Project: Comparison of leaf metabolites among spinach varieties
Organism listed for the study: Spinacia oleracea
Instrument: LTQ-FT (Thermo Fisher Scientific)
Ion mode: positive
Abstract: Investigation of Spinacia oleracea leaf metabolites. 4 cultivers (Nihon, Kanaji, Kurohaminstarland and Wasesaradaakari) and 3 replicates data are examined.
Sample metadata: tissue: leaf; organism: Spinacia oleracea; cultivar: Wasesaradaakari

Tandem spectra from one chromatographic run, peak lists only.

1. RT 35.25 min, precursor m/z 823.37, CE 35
ProductMz	rel. int. (%)
281.92	12
318.34	6
348.93	9
442.28	8
443.87	27
446.20	5
506.28	6
548.47	37
553.53	100
582.98	10
609.21	14
629.23	6
642.41	5
646.45	7
682.36	11
714.44	19
731.26	24
759.31	9
795.66	30
805.57	16
811.06	28
812.28	14

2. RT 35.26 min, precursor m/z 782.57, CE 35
ProductMz	rel. int. (%)
317.15	25
410.13	23
500.39	45
502.44	13
504.29	100
522.51	31
630.67	63
641.37	13
656.73	49
684.43	6
688.06	6
694.10	28
699.48	19
707.93	33
709.35	27
710.25	6
736.40	15
739.11	27
741.31	12
749.99	12
760.08	23
764.06	27

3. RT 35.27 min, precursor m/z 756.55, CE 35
ProductMz	rel. int. (%)
478.32	5
483.46	19
496.37	100
500.29	41
517.80	10
572.35	35
573.73	18
594.61	5
599.71	14
600.67	15
601.30	22
609.20	10
615.52	14
689.24	9
724.05	16
735.87	21

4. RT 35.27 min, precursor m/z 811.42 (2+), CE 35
ProductMz	rel. int. (%)
666.15	15
680.15	54
680.93	9
722.66	15
727.63	5
728.42	5
736.69	100
737.44	24
788.16	17
788.99	5
793.26	6
793.87	5
801.82	4
1065.50	7
1066.46	6
1164.51	15
1165.58	13
1166.56	5
1221.46	5
1222.51	6

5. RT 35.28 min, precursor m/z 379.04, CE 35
ProductMz	rel. int. (%)
309.99	30
311.04	100

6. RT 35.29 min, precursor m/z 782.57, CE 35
ProductMz	rel. int. (%)
304.37	10
385.54	16
459.03	55
490.16	11
500.42	18
502.45	12
504.55	33
520.10	16
522.49	9
527.53	18
571.13	18
610.83	17
651.62	72
670.40	13
696.34	25
718.35	22
723.62	12
736.33	100
737.16	68
759.56	32
764.32	21
767.52	72

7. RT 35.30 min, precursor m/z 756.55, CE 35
ProductMz	rel. int. (%)
239.23	9
338.12	5
387.59	11
419.42	10
475.34	48
478.35	37
496.31	90
500.20	100
518.19	16
573.26	39
599.82	17
600.91	40
614.52	15
627.54	8
709.83	18
720.55	26

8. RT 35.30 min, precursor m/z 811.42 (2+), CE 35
ProductMz	rel. int. (%)
666.26	12
666.96	5
680.24	49
680.96	19
722.77	13
728.10	6
736.78	100
737.39	25
737.99	5
788.50	21
794.16	6
995.37	4
1065.43	5
1066.38	7
1164.52	8
1165.54	18
1166.58	5
1222.58	10

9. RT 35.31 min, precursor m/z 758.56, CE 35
ProductMz	rel. int. (%)
281.25	13
327.47	21
331.98	14
348.98	16
448.17	13
463.15	13
478.25	20
479.52	12
480.44	16
502.26	27
520.10	14
565.09	13
573.57	100
574.23	19
617.40	19
631.15	17
673.24	18
674.07	16
695.24	16
701.16	19
715.49	22
740.37	21

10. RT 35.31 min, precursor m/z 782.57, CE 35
ProductMz	rel. int. (%)
319.29	35
351.64	58
500.50	57
505.83	33
522.71	16
538.12	30
597.25	29
641.55	17
651.29	53
666.46	54
670.61	6
681.28	43
699.42	100
707.95	75
722.92	29
736.23	88
765.55	65

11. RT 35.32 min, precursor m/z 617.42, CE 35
ProductMz	rel. int. (%)
221.19	9
225.23	4
233.17	5
299.28	5
511.35	5
525.30	100
581.44	8
599.34	24

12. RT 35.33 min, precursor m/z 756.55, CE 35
ProductMz	rel. int. (%)
441.06	28
478.44	82
496.41	54
500.47	100
502.41	14
534.11	37
586.63	17
600.23	11
601.20	24
710.09	44

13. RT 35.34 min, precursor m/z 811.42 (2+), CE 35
ProductMz	rel. int. (%)
666.36	20
680.23	41
681.02	10
722.80	10
723.55	5
736.89	100
788.59	18
793.32	5
794.13	7
1066.41	6
1164.55	8
1165.55	15
1222.55	7

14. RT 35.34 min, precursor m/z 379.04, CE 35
ProductMz	rel. int. (%)
309.98	32
310.98	100

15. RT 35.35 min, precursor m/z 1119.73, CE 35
ProductMz	rel. int. (%)
357.30	54
598.04	88
706.39	82
716.13	85
730.53	100
880.35	51
897.36	70
957.41	96

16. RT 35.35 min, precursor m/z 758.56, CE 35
ProductMz	rel. int. (%)
240.48	8
281.15	13
326.78	9
348.23	7
382.06	14
420.22	19
496.09	30
502.26	16
505.55	34
519.26	22
536.43	10
553.49	9
564.18	21
573.47	33
583.41	22
586.72	9
596.45	100
617.71	15
683.94	11
710.67	53
715.32	24
723.38	14

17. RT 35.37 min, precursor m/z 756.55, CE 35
ProductMz	rel. int. (%)
308.03	13
328.66	10
375.78	5
446.21	14
476.39	5
478.28	58
496.35	41
500.34	100
570.56	10
600.34	30
601.32	12
609.99	9
615.81	15
635.13	18
682.33	14
707.85	20

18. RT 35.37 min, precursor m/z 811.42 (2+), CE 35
ProductMz	rel. int. (%)
666.13	11
679.74	8
680.48	47
722.78	8
723.61	6
736.91	100
788.27	11
789.03	7
793.76	5
1066.41	5
1164.52	6
1165.56	12
1166.48	4
1222.46	7

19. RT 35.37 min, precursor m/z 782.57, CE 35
ProductMz	rel. int. (%)
382.24	33
410.69	13
471.30	21
500.30	75
502.36	18
504.26	44
520.46	11
524.11	13
526.01	29
561.28	27
597.47	14
602.43	20
619.84	16
628.41	48
637.25	20
640.62	14
641.55	39
684.51	16
735.95	100
753.12	24
754.38	24
764.20	45

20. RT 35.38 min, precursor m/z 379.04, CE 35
ProductMz	rel. int. (%)
310.04	32
311.01	100

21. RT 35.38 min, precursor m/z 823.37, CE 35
ProductMz	rel. int. (%)
553.38	100
801.96	4
810.78	4

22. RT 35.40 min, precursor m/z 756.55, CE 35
ProductMz	rel. int. (%)
317.54	18
395.78	12
419.39	7
458.85	9
475.00	14
478.40	76
479.03	4
496.34	100
500.32	65
518.49	16
599.78	11
600.58	20
601.40	24
641.98	10
650.80	21

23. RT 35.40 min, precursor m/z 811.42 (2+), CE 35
ProductMz	rel. int. (%)
666.22	16
666.92	4
680.17	51
680.89	15
722.96	14
727.95	6
736.72	100
737.44	29
788.43	22
793.27	7
793.90	6
1065.54	4
1066.43	8
1164.53	11
1165.50	18
1166.60	5
1221.52	5
1222.57	6

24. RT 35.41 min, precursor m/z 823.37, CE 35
ProductMz	rel. int. (%)
463.05	4
553.52	100
607.37	5
682.11	9
683.32	7
811.66	7

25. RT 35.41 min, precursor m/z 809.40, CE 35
ProductMz	rel. int. (%)
332.29	8
395.88	12
552.55	12
582.86	12
647.33	7
664.46	21
667.34	20
668.63	12
678.90	8
680.06	12
681.44	18
721.36	10
735.56	23
750.38	12
756.55	47
765.58	9
777.43	7
780.33	100
781.55	30
790.52	16
791.47	30
792.54	7

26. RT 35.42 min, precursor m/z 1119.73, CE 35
ProductMz	rel. int. (%)
833.91	19
898.79	27
957.52	100
1025.65	37
1055.29	10

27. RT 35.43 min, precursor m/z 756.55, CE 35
ProductMz	rel. int. (%)
268.27	12
313.98	12
359.52	9
441.28	10
476.33	9
478.34	53
492.47	33
496.24	71
500.42	100
511.07	13
518.13	12
573.45	12
577.11	5
600.51	14
601.30	9
631.05	14
737.79	17

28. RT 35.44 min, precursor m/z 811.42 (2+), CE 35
ProductMz	rel. int. (%)
666.21	11
679.78	10
680.48	45
722.73	12
727.98	5
736.87	100
737.86	5
788.30	13
788.98	5
793.60	10
995.39	5
1066.47	7
1164.54	8
1165.55	16
1166.65	4
1222.62	8

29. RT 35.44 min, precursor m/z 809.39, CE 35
ProductMz	rel. int. (%)
367.90	6
396.18	19
559.60	10
609.30	7
623.56	7
665.42	8
668.34	19
678.73	8
679.83	5
680.44	30
681.21	17
693.80	6
697.42	21
735.23	8
756.51	12
763.46	6
764.46	9
780.47	100
781.35	43
790.75	18
791.53	54
792.34	17

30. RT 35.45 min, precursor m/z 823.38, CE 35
ProductMz	rel. int. (%)
553.56	100
586.41	6

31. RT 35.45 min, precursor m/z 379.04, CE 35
ProductMz	rel. int. (%)
309.99	31
310.97	100

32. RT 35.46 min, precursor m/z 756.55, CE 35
ProductMz	rel. int. (%)
329.01	9
343.81	16
386.61	6
430.25	18
440.98	6
478.52	30
496.44	100
500.28	100
518.36	15
535.11	7
573.53	5
580.28	24
600.50	34
617.37	26
710.18	19
738.42	15

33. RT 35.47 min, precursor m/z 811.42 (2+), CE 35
ProductMz	rel. int. (%)
666.37	14
679.82	9
680.45	44
722.77	11
728.17	6
736.91	100
737.92	6
788.47	15
793.79	6
1066.43	5
1164.63	8
1165.58	13
1222.55	8

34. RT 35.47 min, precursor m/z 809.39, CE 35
ProductMz	rel. int. (%)
387.37	14
396.23	11
414.42	14
524.55	16
553.43	15
558.99	20
566.46	11
583.56	13
626.42	17
655.50	17
664.47	15
667.45	25
668.53	14
680.43	33
729.48	14
735.81	11
756.49	17
780.37	100
781.45	46
790.46	22
791.40	73
792.37	13

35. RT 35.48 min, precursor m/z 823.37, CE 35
ProductMz	rel. int. (%)
371.63	7
548.68	13
553.61	100
805.16	5
811.11	5
814.40	6

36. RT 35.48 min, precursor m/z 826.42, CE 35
ProductMz	rel. int. (%)
437.41	5
455.37	15
467.31	5
553.75	100
554.45	10
646.77	6
696.06	11
714.94	5
733.07	17
745.16	6
752.37	14
760.07	6
790.81	11
794.46	4
808.27	6
809.09	5
811.24	9

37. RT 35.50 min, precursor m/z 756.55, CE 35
ProductMz	rel. int. (%)
341.42	19
397.18	19
441.13	55
478.21	59
496.46	76
500.38	100
593.51	12
600.65	39
603.46	13
614.56	16
615.52	53
733.15	37

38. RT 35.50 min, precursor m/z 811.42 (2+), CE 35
ProductMz	rel. int. (%)
665.88	7
666.51	11
679.83	20
680.48	50
722.47	6
723.11	10
736.69	100
737.45	26
788.49	21
793.61	10
994.49	5
1065.44	5
1066.54	6
1164.53	10
1165.50	14
1221.51	5
1222.53	8

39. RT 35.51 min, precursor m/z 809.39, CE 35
ProductMz	rel. int. (%)
387.32	11
396.28	7
397.38	7
421.54	13
492.34	6
535.43	17
553.51	16
565.91	8
610.67	8
629.40	11
667.38	16
668.55	8
680.19	18
681.53	16
697.49	13
735.93	12
747.88	7
767.30	13
780.45	100
781.46	39
791.36	21
792.31	7

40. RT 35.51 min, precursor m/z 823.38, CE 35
ProductMz	rel. int. (%)
548.14	4
553.47	100
661.56	7
746.95	5

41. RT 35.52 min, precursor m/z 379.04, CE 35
ProductMz	rel. int. (%)
309.99	33
310.98	100

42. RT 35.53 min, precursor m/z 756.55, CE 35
ProductMz	rel. int. (%)
235.38	16
244.00	7
329.99	32
401.34	18
478.52	54
491.48	8
496.48	47
500.29	100
505.48	8
518.24	6
573.56	20
600.40	40
609.11	21
643.91	15
652.17	4
712.48	9

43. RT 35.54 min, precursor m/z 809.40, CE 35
ProductMz	rel. int. (%)
492.41	20
505.98	28
553.73	21
584.31	11
665.76	19
667.57	27
679.59	13
680.58	29
681.39	17
697.31	16
718.84	14
721.72	25
735.45	32
757.04	12
763.29	13
764.53	13
780.27	100
781.53	21
789.91	12
790.55	22
791.48	69
792.38	33

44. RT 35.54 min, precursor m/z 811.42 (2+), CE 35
ProductMz	rel. int. (%)
665.79	5
666.52	15
680.25	49
680.94	15
722.97	18
736.77	100
737.49	32
788.50	21
793.62	11
1066.48	7
1164.67	8
1165.57	19
1221.85	4
1222.65	6

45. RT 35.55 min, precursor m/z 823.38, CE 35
ProductMz	rel. int. (%)
548.28	5
548.93	7
553.43	100
554.06	9

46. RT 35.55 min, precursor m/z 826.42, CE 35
ProductMz	rel. int. (%)
391.18	15
409.35	13
437.22	30
455.36	96
500.49	10
547.88	19
553.44	100
554.09	24
668.93	10
678.02	10
696.30	16
714.43	19
715.13	31
732.83	68
744.65	32
759.85	17
790.56	14
791.37	16
802.38	13
808.16	19
808.86	11
810.89	15

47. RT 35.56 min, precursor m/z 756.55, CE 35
ProductMz	rel. int. (%)
329.35	29
478.52	64
491.43	20
496.25	100
500.31	83
518.28	5
548.30	52
573.35	49
593.09	34
594.53	90
600.58	90
601.44	12
608.79	37

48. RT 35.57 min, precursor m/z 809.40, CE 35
ProductMz	rel. int. (%)
338.19	8
396.17	27
425.31	9
443.55	7
479.11	7
644.09	9
647.11	11
667.38	29
680.46	26
685.78	9
697.55	16
698.38	10
706.61	11
755.71	10
756.60	31
764.54	11
780.38	100
781.33	57
790.71	22
791.51	43
792.29	31
800.78	8

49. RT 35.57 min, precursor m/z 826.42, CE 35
ProductMz	rel. int. (%)
391.58	9
409.12	12
437.07	39
453.38	8
454.93	20
455.63	53
460.30	7
548.25	10
553.58	100
669.14	10
687.36	12
715.20	34
732.48	35
733.28	20
735.41	9
744.36	9
745.48	10
752.62	10
790.75	24
791.39	9
808.52	19
811.50	8

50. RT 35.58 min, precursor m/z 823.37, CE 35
ProductMz	rel. int. (%)
548.32	5
553.49	100

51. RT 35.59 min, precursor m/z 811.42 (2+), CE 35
ProductMz	rel. int. (%)
666.19	14
666.82	5
680.35	80
722.82	14
723.67	6
728.02	8
736.71	100
737.33	30
738.04	4
788.51	22
793.90	10
1065.57	7
1066.44	9
1164.66	9
1165.58	22
1166.62	6
1221.60	5
1222.57	10
1223.57	5

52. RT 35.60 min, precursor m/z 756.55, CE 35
ProductMz	rel. int. (%)
424.12	7
441.17	6
468.65	28
478.43	100
493.39	20
496.37	94
500.44	81
502.47	16
506.31	7
518.14	19
599.38	5
600.73	56
700.12	30

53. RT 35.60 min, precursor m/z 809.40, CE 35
ProductMz	rel. int. (%)
379.16	17
387.51	8
393.36	9
396.23	9
538.43	9
576.37	8
599.36	6
667.38	19
667.99	7
670.04	14
680.32	19
681.32	30
735.16	10
736.09	13
756.26	13
760.47	10
765.85	7
780.56	100
781.49	62
790.50	22
791.47	38
792.52	28

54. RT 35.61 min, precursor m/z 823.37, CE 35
ProductMz	rel. int. (%)
548.58	6
553.41	100
554.12	5

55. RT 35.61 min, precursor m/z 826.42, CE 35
ProductMz	rel. int. (%)
391.34	17
409.34	13
435.22	5
437.31	38
453.14	7
455.30	45
460.98	7
553.51	100
554.39	6
669.15	8
671.30	6
674.02	5
687.50	7
695.95	12
697.13	6
715.20	28
732.84	35
745.15	21
790.47	17
791.11	7
808.17	10
810.30	7

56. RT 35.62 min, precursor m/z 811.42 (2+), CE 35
ProductMz	rel. int. (%)
666.18	15
680.20	58
680.94	17
723.04	14
736.73	100
737.46	27
788.49	19
793.53	9
1065.41	5
1066.45	7
1164.53	10
1165.51	19
1166.57	5
1221.50	4
1222.54	6

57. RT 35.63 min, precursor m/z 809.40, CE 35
ProductMz	rel. int. (%)
319.22	18
379.00	15
423.83	10
448.85	8
509.26	8
551.86	16
565.13	16
621.04	8
663.13	11
667.49	24
668.46	11
679.51	13
680.44	37
681.36	9
697.48	12
735.67	8
780.30	100
781.29	68
787.53	11
790.25	29
791.27	41
792.59	30

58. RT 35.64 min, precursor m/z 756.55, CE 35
ProductMz	rel. int. (%)
387.44	5
391.71	5
478.26	60
481.45	8
495.84	21
496.48	57
500.34	62
500.94	6
518.39	30
600.55	100
658.29	6
709.71	25

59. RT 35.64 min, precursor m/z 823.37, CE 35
ProductMz	rel. int. (%)
547.61	7
549.06	13
553.43	100
554.17	14

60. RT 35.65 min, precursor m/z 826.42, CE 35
ProductMz	rel. int. (%)
397.24	11
409.17	14
435.29	13
437.35	13
455.24	88
553.69	100
554.91	11
556.02	11
669.23	18
696.48	12
714.70	20
715.43	20
730.60	8
731.99	9
732.99	48
744.21	9
766.06	14
773.20	13
780.63	14
790.95	62
802.87	12
810.56	9

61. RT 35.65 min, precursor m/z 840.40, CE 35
ProductMz	rel. int. (%)
347.46	16
395.42	17
405.16	24
411.15	15
423.38	54
424.79	20
441.24	54
451.19	55
469.26	100
486.90	40
553.61	29
583.69	30
601.18	15
613.65	18
614.54	31
701.23	48
728.80	27
746.67	57
777.24	33
794.46	25
804.91	29
822.82	15

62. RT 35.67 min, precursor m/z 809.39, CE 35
ProductMz	rel. int. (%)
308.03	6
379.02	9
387.23	8
396.17	9
426.55	9
468.43	6
632.32	7
667.31	7
667.91	6
676.37	14
680.51	41
681.32	11
710.59	6
711.47	7
735.55	15
756.75	12
766.55	8
780.36	100
781.36	56
790.44	26
791.35	49
794.61	8

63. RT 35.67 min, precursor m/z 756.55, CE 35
ProductMz	rel. int. (%)
460.40	9
478.20	16
496.34	6
500.42	100
573.72	20
591.17	47
600.36	33
668.29	4
710.30	27
732.99	5
738.05	20
